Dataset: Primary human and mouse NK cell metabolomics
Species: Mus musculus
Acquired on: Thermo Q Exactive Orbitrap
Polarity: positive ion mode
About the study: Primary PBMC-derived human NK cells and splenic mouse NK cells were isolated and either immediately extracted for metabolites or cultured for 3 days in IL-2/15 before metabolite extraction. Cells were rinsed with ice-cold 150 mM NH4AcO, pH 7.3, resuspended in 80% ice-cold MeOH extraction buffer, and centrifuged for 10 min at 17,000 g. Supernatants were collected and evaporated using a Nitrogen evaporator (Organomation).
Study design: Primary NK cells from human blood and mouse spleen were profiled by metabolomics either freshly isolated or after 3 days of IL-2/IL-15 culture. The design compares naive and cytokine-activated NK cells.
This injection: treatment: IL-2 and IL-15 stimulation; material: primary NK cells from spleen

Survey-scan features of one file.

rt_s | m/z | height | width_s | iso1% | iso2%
826 | 212.085 | 1.0e4 | 240 | - | -
826 | 153.074 | 2.7e3 | 326 | - | -
826 | 324.217 | 2.6e3 | 238 | - | -
826 | 288.144 | 2.6e3 | 78 | - | -
826 | 210.149 | 2.5e3 | 209 | - | -
826 | 310.186 | 2.3e3 | 20 | - | -
826 | 272.258 | 2.3e3 | 120 | - | -
826 | 223.169 | 2.2e3 | 30 | - | -
826 | 264.144 | 2.1e3 | 40 | - | -
826 | 244.133 | 2.0e3 | 62 | - | -
826 | 261.160 | 1.9e3 | 35 | - | -
826 | 174.149 | 1.9e3 | 35 | - | -
826 | 238.144 | 1.9e3 | 53 | - | -
826 | 299.185 | 1.7e3 | 22 | - | -
826 | 292.212 | 1.7e3 | 15 | - | -
829 | 155.118 | 2.6e3 | 100 | - | -
829 | 269.138 | 2.1e3 | 45 | - | -
829 | 362.217 | 2.1e3 | 30 | - | -
829 | 165.022 | 2.1e3 | 189 | - | -
829 | 243.159 | 1.9e3 | 15 | - | -
829 | 157.170 | 1.7e3 | 17 | - | -
829 | 291.068 | 1.5e3 | 20 | - | -
831 | 122.007 | 3.0e3 | 260 | - | -
831 | 123.092 | 2.5e3 | 52 | - | -
831 | 271.154 | 2.3e3 | 35 | - | -
831 | 240.159 | 2.2e3 | 135 | - | -
831 | 248.186 | 1.9e3 | 27 | - | -
831 | 91.055 | 1.8e3 | 17 | - | -
834 | 331.174 | 2.2e3 | 35 | - | -
834 | 236.149 | 2.2e3 | 120 | - | -
834 | 189.149 | 1.8e3 | 62 | - | -
836 | 125.108 | 2.6e3 | 77 | - | -
836 | 225.185 | 2.4e3 | 110 | - | -
836 | 143.049 | 2.3e3 | 45 | - | -
836 | 260.186 | 2.2e3 | 65 | - | -
836 | 163.112 | 2.2e3 | 82 | - | -
836 | 538.163 | 2.1e3 | 52 | - | -
836 | 348.238 | 2.0e3 | 60 | - | -
836 | 204.160 | 2.0e3 | 65 | - | -
836 | 251.200 | 2.0e3 | 20 | - | -
836 | 227.164 | 1.7e3 | 27 | - | -
836 | 216.196 | 1.5e3 | 13 | - | -
839 | 95.086 | 2.2e3 | 95 | - | -
839 | 225.112 | 2.0e3 | 17 | - | -
839 | 214.180 | 1.6e3 | 30 | - | -
839 | 336.180 | 1.6e3 | 15 | - | -
841 | 157.097 | 2.3e3 | 67 | - | -
841 | 245.138 | 2.0e3 | 27 | - | -
841 | 120.048 | 1.9e3 | 45 | - | -
841 | 170.089 | 1.9e3 | 47 | - | -
841 | 197.165 | 1.7e3 | 38 | - | -
841 | 129.102 | 1.6e3 | 37 | - | -
844 | 359.205 | 2.4e3 | 15 | - | -
844 | 295.190 | 2.0e3 | 30 | - | -
844 | 168.150 | 2.0e3 | 32 | - | -
844 | 221.074 | 1.5e3 | 27 | - | -
846 | 158.097 | 2.0e3 | 23 | - | -
849 | 212.112 | 2.5e3 | 50 | - | -
849 | 212.033 | 2.0e3 | 18 | - | -
851 | 226.107 | 2.2e3 | 20 | - | -
851 | 106.972 | 1.6e3 | 20 | - | -
854 | 185.165 | 2.1e3 | 20 | - | -
854 | 240.160 | 1.6e3 | 12 | - | -
856 | 125.060 | 2.3e3 | 84 | - | -
856 | 336.147 | 2.2e3 | 20 | - | -
856 | 135.081 | 2.0e3 | 174 | - | -
856 | 182.165 | 1.8e3 | 30 | - | -
859 | 270.148 | 3.0e3 | 83 | - | -
859 | 177.055 | 2.4e3 | 83 | - | -
859 | 86.061 | 2.4e3 | 75 | - | -
859 | 213.131 | 1.5e3 | 35 | - | -
861 | 91.055 | 1.8e3 | 23 | - | -
861 | 267.159 | 1.8e3 | 37 | - | -
861 | 192.123 | 1.7e3 | 23 | - | -
864 | 107.071 | 1.5e4 | 290 | - | -
864 | 212.149 | 2.4e3 | 10 | - | -
864 | 288.217 | 2.3e3 | 23 | - | -
864 | 193.144 | 2.3e3 | 38 | - | -
864 | 290.269 | 2.0e3 | 27 | - | -
864 | 331.174 | 1.9e3 | 28 | - | -
864 | 353.207 | 1.7e3 | 23 | - | -
864 | 120.048 | 1.7e3 | 20 | - | -
864 | 255.123 | 1.2e3 | 20 | - | -
866 | 262.144 | 2.4e3 | 88 | - | -
866 | 292.212 | 2.2e3 | 40 | - | -
866 | 167.082 | 1.9e3 | 15 | - | -
866 | 209.129 | 1.7e3 | 37 | - | -
866 | 223.169 | 1.6e3 | 38 | - | -
866 | 271.227 | 1.4e3 | 15 | - | -
869 | 137.984 | 2.4e3 | 130 | - | -
871 | 278.196 | 2.1e3 | 40 | - | -
871 | 243.149 | 1.7e3 | 22 | - | -
874 | 316.212 | 2.8e3 | 80 | - | -
874 | 258.206 | 2.2e3 | 90 | - | -
874 | 221.154 | 1.8e3 | 13 | - | -
874 | 437.345 | 1.8e3 | 25 | - | -
874 | 300.202 | 1.7e3 | 40 | - | -
876 | 170.081 | 2.3e3 | 45 | - | -
876 | 227.175 | 2.1e3 | 132 | - | -
876 | 159.157 | 1.7e3 | 20 | - | -
876 | 138.055 | 1.5e3 | 20 | - | -
879 | 212.082 | 4.3e3 | 15 | - | -
879 | 250.025 | 4.2e3 | 124 | - | -
879 | 259.190 | 2.2e3 | 20 | - | -
879 | 124.084 | 1.7e3 | 53 | - | -
881 | 271.154 | 2.1e3 | 47 | - | -
881 | 226.107 | 2.1e3 | 32 | - | -
881 | 168.150 | 2.0e3 | 18 | - | -
881 | 221.074 | 1.7e3 | 32 | - | -
881 | 121.089 | 1.5e3 | 28 | - | -
881 | 362.217 | 1.5e3 | 20 | - | -
884 | 225.112 | 2.3e3 | 27 | - | -
884 | 538.163 | 1.7e3 | 17 | - | -
886 | 172.976 | 2.7e3 | 137 | - | -
886 | 253.143 | 2.7e3 | 330 | - | -
886 | 89.108 | 2.7e3 | 263 | - | -
886 | 286.201 | 2.1e3 | 12 | - | -
886 | 129.103 | 1.6e3 | 15 | - | -
889 | 287.222 | 3.0e3 | 299 | - | -
889 | 240.123 | 2.2e3 | 20 | - | -
889 | 135.117 | 1.9e3 | 17 | - | -
889 | 249.123 | 1.9e3 | 119 | - | -
889 | 260.222 | 1.4e3 | 20 | - | -
891 | 238.144 | 1.9e3 | 30 | - | -
891 | 212.149 | 1.7e3 | 30 | - | -
891 | 211.108 | 1.6e3 | 13 | - | -
894 | 212.085 | 1.0e4 | 147 | - | -
894 | 211.097 | 2.4e3 | 90 | - | -
894 | 158.097 | 2.2e3 | 37 | - | -
894 | 206.139 | 1.8e3 | 18 | - | -
894 | 203.128 | 1.7e3 | 13 | - | -
894 | 159.157 | 1.6e3 | 15 | - | -
894 | 290.269 | 1.6e3 | 15 | - | -
896 | 227.164 | 2.3e3 | 47 | - | -
896 | 295.191 | 2.0e3 | 25 | - | -
896 | 244.118 | 2.0e3 | 127 | - | -
896 | 149.133 | 1.9e3 | 38 | - | -
896 | 291.069 | 1.8e3 | 35 | - | -
896 | 102.014 | 1.8e3 | 17 | - | -
896 | 257.164 | 1.6e3 | 25 | - | -
896 | 197.165 | 1.6e3 | 20 | - | -
899 | 212.081 | 3.8e3 | 65 | - | -
899 | 225.185 | 2.7e3 | 33 | - | -
899 | 155.118 | 2.6e3 | 92 | - | -
899 | 452.322 | 2.6e3 | 109 | - | -
899 | 326.196 | 2.4e3 | 25 | - | -
899 | 280.175 | 2.1e3 | 30 | - | -
899 | 91.055 | 2.0e3 | 35 | - | -
899 | 250.128 | 1.9e3 | 40 | - | -
899 | 151.076 | 1.8e3 | 25 | - | -
901 | 180.045 | 4.8e3 | 269 | - | -
901 | 211.144 | 2.3e3 | 60 | - | -
901 | 143.049 | 2.3e3 | 75 | - | -
901 | 176.092 | 2.3e3 | 20 | - | -
904 | 315.180 | 1.6e3 | 20 | - | -
906 | 353.207 | 1.7e3 | 22 | - | -
909 | 120.024 | 2.3e3 | 40 | - | -
909 | 288.217 | 1.9e3 | 28 | - | -
909 | 261.160 | 1.9e3 | 65 | - | -
909 | 107.086 | 1.8e3 | 49 | - | -
909 | 288.144 | 1.7e3 | 32 | - | -
909 | 225.196 | 1.6e3 | 22 | - | -
911 | 151.148 | 2.4e3 | 89 | - | -
911 | 144.081 | 2.3e3 | 117 | - | -
911 | 162.113 | 2.2e3 | 27 | - | -
911 | 189.149 | 1.8e3 | 38 | - | -
911 | 110.061 | 1.7e3 | 45 | - | -
914 | 244.191 | 2.1e3 | 62 | - | -
916 | 274.201 | 2.8e3 | 206 | - | -
916 | 214.180 | 2.0e3 | 34 | - | -
916 | 181.097 | 1.9e3 | 15 | - | -
916 | 188.165 | 1.7e3 | 42 | - | -
916 | 271.227 | 1.6e3 | 15 | - | -
919 | 255.123 | 2.2e3 | 40 | - | -
919 | 162.128 | 2.1e3 | 37 | - | -
919 | 157.097 | 2.1e3 | 71 | - | -
919 | 140.021 | 1.8e3 | 59 | - | -
919 | 149.133 | 1.4e3 | 20 | - | -
921 | 208.134 | 2.6e3 | 137 | - | -
921 | 237.185 | 1.7e3 | 17 | - | -
924 | 154.990 | 2.1e3 | 95 | - | -
924 | 300.180 | 2.0e3 | 67 | - | -
924 | 95.025 | 1.9e3 | 20 | - | -
924 | 310.186 | 1.7e3 | 25 | - | -
926 | 166.108 | 3.1e3 | 722 | - | -
926 | 80.050 | 2.9e3 | 50 | - | -
926 | 120.048 | 2.1e3 | 35 | - | -
929 | 269.175 | 2.8e3 | 167 | - | -
929 | 401.247 | 2.8e3 | 42 | - | -
929 | 286.165 | 2.3e3 | 132 | - | -
929 | 157.134 | 2.3e3 | 107 | - | -
929 | 197.129 | 2.2e3 | 34 | - | -
929 | 86.061 | 1.9e3 | 17 | - | -
929 | 75.094 | 1.8e3 | 25 | - | -
929 | 211.144 | 1.8e3 | 17 | - | -
929 | 251.201 | 1.7e3 | 20 | - | -
929 | 240.123 | 1.6e3 | 42 | - | -
929 | 388.342 | 1.5e3 | 20 | - | -
931 | 236.113 | 2.2e3 | 32 | - | -
931 | 229.107 | 1.9e3 | 74 | - | -
